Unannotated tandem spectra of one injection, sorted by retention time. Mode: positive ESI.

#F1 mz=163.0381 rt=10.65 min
- TOP (60-100%): 133.086
- MID (5-25%): 135.082, 130.965, 107.061, 149.038, 134.076, 145.060, 121.042

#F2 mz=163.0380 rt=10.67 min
- TOP (60-100%): 133.025
- MID (5-25%): 135.052, 131.038, 107.096, 149.045, 145.069, 134.036, 121.100

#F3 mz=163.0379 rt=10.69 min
- TOP (60-100%): 133.063
- MID (5-25%): 135.072, 131.056, 145.149, 134.101, 121.123, 149.019

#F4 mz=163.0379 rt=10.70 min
- TOP (60-100%): 133.081
- MID (5-25%): 135.077, 131.042, 145.120, 107.104, 149.142, 134.102

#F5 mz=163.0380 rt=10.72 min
- TOP (60-100%): 133.038
- HIGH (25-60%): 135.055
- MID (5-25%): 131.007, 107.074, 145.038, 149.030, 134.057, 121.151
- LOW (0-5%): 89.117

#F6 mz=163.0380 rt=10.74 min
- TOP (60-100%): 133.057
- HIGH (25-60%): 135.069
- MID (5-25%): 130.972, 107.135, 145.040, 149.071, 121.100, 134.065
- LOW (0-5%): 119.063, 132.137

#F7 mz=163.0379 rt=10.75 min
- TOP (60-100%): 133.054
- MID (5-25%): 135.065, 131.097, 107.081, 148.992, 145.081, 121.153, 134.059

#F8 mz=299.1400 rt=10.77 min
- TOP (60-100%): 271.223
- HIGH (25-60%): 284.215
- MID (5-25%): 254.202, 282.191, 240.196, 239.170, 257.204, 281.214, 255.226, 238.203, 226.163, 256.204, 198.100, 253.258

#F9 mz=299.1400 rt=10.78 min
- TOP (60-100%): 271.217
- HIGH (25-60%): 284.166
- MID (5-25%): 254.179, 282.174, 240.159, 239.175, 257.200, 281.245, 255.209, 226.160, 238.169, 211.148, 256.201, 198.132

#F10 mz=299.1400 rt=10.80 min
- TOP (60-100%): 271.230
- HIGH (25-60%): 284.211
- MID (5-25%): 240.204, 254.210, 239.179, 257.191, 282.207, 255.242, 281.254, 226.179, 238.193, 256.213, 272.211, 212.168

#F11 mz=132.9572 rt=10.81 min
- TOP (60-100%): 105.111, 88.929, 101.098
- MID (5-25%): 87.082, 88.086
- LOW (0-5%): 91.090

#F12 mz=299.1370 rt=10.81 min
- TOP (60-100%): 271.248
- HIGH (25-60%): 284.184
- MID (5-25%): 240.187, 254.229, 239.186, 282.213, 257.205, 226.151, 255.223, 281.272, 272.226, 238.178, 212.157, 256.251

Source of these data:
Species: Homo sapiens
Instrument: LTQ Orbitrap Velos (Thermo Scientific)
Material: maternal plasma
Data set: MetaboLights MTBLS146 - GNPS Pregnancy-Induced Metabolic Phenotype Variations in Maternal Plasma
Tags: Homo sapiens
